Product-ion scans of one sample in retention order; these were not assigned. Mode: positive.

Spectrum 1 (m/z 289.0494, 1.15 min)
strong (>30%): 279.0651 261.0547
medium (5-30%): 243.0438 217.0652 215.0490 192.0332 174.0229
weak (<5%): 289.0490 284.0709 244.0285 235.0753 233.0604 231.0455 222.0441 220.0284 210.0438 207.0197 206.0493 204.0336 84.9599

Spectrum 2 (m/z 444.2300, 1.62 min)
strong (>30%): 212.0918 194.0812 182.0814
medium (5-30%): 399.1765 381.1649 363.1555 317.1133 271.1073 200.0918 166.0864 152.0708
weak (<5%): 335.1229 299.1031 228.0244 198.0771 166.0990 138.0544 119.0693

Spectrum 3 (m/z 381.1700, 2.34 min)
strong (>30%): 299.1022 287.1024 271.1077
medium (5-30%): 349.1410 331.1283 281.0916 257.0927 252.1248 245.0917 243.1135 229.0985
weak (<5%): 276.9158 259.2427 96.8862

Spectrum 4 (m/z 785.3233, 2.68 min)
strong (>30%): 303.1342 226.1076
medium (5-30%): 534.1861 371.1248 349.1417 339.0953 333.1441 332.1361 331.1290 319.1288 256.0555 182.0809
weak (<5%): 776.2336 671.2330 564.1959 417.1682 319.0948 317.1122 315.1324 311.1017 285.0862 271.1044 243.1142 227.1105 205.0677 204.0655 182.1844 154.8154 136.0754

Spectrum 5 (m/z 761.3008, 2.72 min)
strong (>30%): 248.0893 179.0553
medium (5-30%): 761.3008 405.1630 380.1344 379.1269 180.0632 148.0367
weak (<5%): 536.2009 321.1208 226.1077 222.0737 162.0526

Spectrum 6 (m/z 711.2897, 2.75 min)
strong (>30%): 212.0917 194.0813 182.0816
medium (5-30%): 536.1935 399.1544 343.1286 320.1328 319.1288 311.1017 302.1205 301.1184 259.1079 204.0648 166.0863 152.0707
weak (<5%): 685.9350 559.1434 365.0190 273.8637 252.7253 214.9556 177.0546 143.1100 108.9352

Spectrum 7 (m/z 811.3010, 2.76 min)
strong (>30%): 234.0737
medium (5-30%): 391.1461 389.1310 179.0550 177.0544
weak (<5%): 474.0596 450.3903 412.4225 260.0893 252.1228 248.0900

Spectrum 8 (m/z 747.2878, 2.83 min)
strong (>30%): 747.2852 361.0797
medium (5-30%): 715.2581 683.2348 393.1062 345.1217 317.0887 299.0765 234.0739 179.0554
weak (<5%): 639.2390 579.2656 527.1620 518.1549 483.1783 474.1622 473.1547 422.1464 421.1408 391.1498 389.1118 380.1344 339.0938 330.0992 308.0764 243.0870 217.8236 177.0539

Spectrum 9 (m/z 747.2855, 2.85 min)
strong (>30%): 747.2798 361.0799 234.0739
medium (5-30%): 715.2523 590.1849 527.1604 518.1501 422.1474 421.1388 393.1037 392.0968 389.1105 345.1210 331.1076 330.0970 317.0884 185.0154 179.0550
weak (<5%): 508.7073 176.9144

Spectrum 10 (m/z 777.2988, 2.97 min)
strong (>30%): 777.3040 588.1966 556.1673 391.0896
medium (5-30%): 745.2773 713.2415 664.9477 620.1979 512.1796 462.0718 423.1148 390.0855 347.1017 332.0771 329.0899 273.7171 175.0371 159.0424

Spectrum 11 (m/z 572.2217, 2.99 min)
strong (>30%): 572.2179 358.1524 207.0649 204.0655 152.0706
medium (5-30%): 325.1163 313.1178 298.1311 198.0764 175.0392
weak (<5%): 160.0395 124.0765

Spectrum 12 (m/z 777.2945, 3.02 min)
strong (>30%): 403.1480 248.0894
medium (5-30%): 218.0794
weak (<5%): 777.2955 385.1396 343.1271 204.0654 179.0553

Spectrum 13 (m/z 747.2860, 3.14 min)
strong (>30%): 747.2845 566.1744 429.1633 179.0554
medium (5-30%): 715.2545 534.1478 410.1100 393.1040 378.0832 369.1419 300.0834 299.0766 273.0972 272.0883 148.0368
weak (<5%): 689.9606 559.2010 544.1693 517.2207 397.1356 379.0913 341.1098 309.2554 309.0804 274.1049 107.9609 82.9117

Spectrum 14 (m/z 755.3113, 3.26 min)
strong (>30%): 598.2408 417.1293
medium (5-30%): 566.2131 534.1863 432.1554 387.1553 385.1029 381.1087 327.1346 306.0963 305.1124 287.1021 280.1180 276.0870 212.0919 194.0814 182.0808 136.0758
weak (<5%): 552.1653 551.1813 467.2036 402.3039 401.1367 369.1456 347.3694 319.1286 301.1188 294.0985 259.1084 213.0966 195.0846 187.1865 182.1175 164.0709 160.0394 144.9404

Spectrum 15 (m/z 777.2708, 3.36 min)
strong (>30%): 673.2519 629.2701 279.0903 234.0741
medium (5-30%): 733.3983 733.2747 441.1439 423.1326 378.1210 349.0960 333.1012 325.0947 321.0996 307.0857 297.1003 261.0794 179.0545 128.9852 98.9756
weak (<5%): 389.1319 92.8829

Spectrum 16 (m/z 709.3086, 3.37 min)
strong (>30%): 212.0919 204.0656 194.0812 182.0813
medium (5-30%): 333.1435 319.1288 309.1227 301.1183 259.1071 172.0396 166.0864 152.0706 150.0910
weak (<5%): 492.2154 478.1946 351.1561 341.1503 337.1382 327.1351 323.1028 315.1337 301.1491 283.1076 273.1230 255.1120 200.0912 138.0546 108.0807

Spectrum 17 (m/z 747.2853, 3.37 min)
strong (>30%): 576.1851 389.1324 234.0737
medium (5-30%): 591.2074 590.2032 589.1975 575.1851 559.1782 544.1591 543.1651 331.0939 330.0898 315.0671 314.0644 179.0550
weak (<5%): 590.7474 542.1586 449.0377 313.0934 288.1210 284.3132 115.1062

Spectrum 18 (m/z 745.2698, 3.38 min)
strong (>30%): 745.2693 588.1953 574.1797 329.0867
medium (5-30%): 589.2034 542.1536 327.0956 314.0630 302.0996
weak (<5%): 557.1768 556.1686 546.1854 514.1564 498.1633 459.1736 380.1336 379.1268 372.1309 371.1224 351.0942 341.1091 297.0840 288.0844 279.0742 248.0903 232.0937 179.0549

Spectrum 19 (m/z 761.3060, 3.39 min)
strong (>30%): 761.3010 717.3075 613.2978
medium (5-30%): 731.2892 679.5391 657.2877 604.1579 558.2447 543.2216 305.0840 234.0730 231.1302 169.2195 116.0825 93.1054

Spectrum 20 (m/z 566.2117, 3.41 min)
strong (>30%): 566.2136 534.1875 306.0961 276.0874 163.0394
medium (5-30%): 533.6310 502.1618 478.1966 456.1510 301.1165 278.0655 248.0912 231.1134 207.0658

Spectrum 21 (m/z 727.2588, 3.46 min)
strong (>30%): 727.2575 570.1855 539.1656 480.1526
medium (5-30%): 571.1925 556.1700 524.1443 512.1773 495.1790 482.1675 177.0549 161.0603
weak (<5%): 570.0993 540.1664 528.1665 454.1731 452.1539 450.1404 391.0880 362.2637 357.1079 347.1001 338.8360 317.0896 233.1995 215.1060 194.0891 193.0865 179.0552 173.0954 172.0729 146.0438 145.0284 133.0655 105.0707 75.0446

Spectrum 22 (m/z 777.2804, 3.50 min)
strong (>30%): 234.0740
medium (5-30%): 777.2829 733.2725 673.2548 629.2628 441.1427 321.1023 297.1008 279.0897 261.0795 208.0582 179.0547
weak (<5%): 158.9963

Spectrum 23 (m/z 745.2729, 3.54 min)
strong (>30%): 574.1783 248.0892
medium (5-30%): 701.3168 641.2911 597.3018 589.1997 588.1967 405.1660 329.0867 314.0641
weak (<5%): 579.7781 578.6127 562.1759 542.1548 374.0879 357.2297 328.9981 251.2757 226.0329 194.0803 172.0744 83.0703

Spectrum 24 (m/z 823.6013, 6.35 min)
strong (>30%): 661.5401 331.2634
medium (5-30%): 313.2730 303.2681 179.1430
weak (<5%): 753.7540 399.6525 155.8607 123.0804 119.0857 95.0857 91.0273 81.0701

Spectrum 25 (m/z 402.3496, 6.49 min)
strong (>30%): 402.3495 177.0911 138.0676 137.0598
medium (5-30%): 163.0756 150.0677 136.0519
weak (<5%): 276.2079 206.1299 192.1145 191.1063 178.0971 159.0805 151.0755 149.0961 149.0598 123.0441 121.0648 111.1170 109.0642 108.0570 97.1013 83.0857 81.0700

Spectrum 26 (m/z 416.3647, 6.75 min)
strong (>30%): 416.3650 151.0755
medium (5-30%): 191.1067 152.0833 150.0678
weak (<5%): 205.1221 177.0915 164.0836 138.0677 123.0805 122.0728 107.0494 95.0855

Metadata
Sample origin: Cucumis melo (melon)
Mass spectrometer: Q Exactive
Time: 5 days
Treatment: Pseudomonas chlororaphis 1606 alone
Material: leaves
Title: bacterized leaves
Accession: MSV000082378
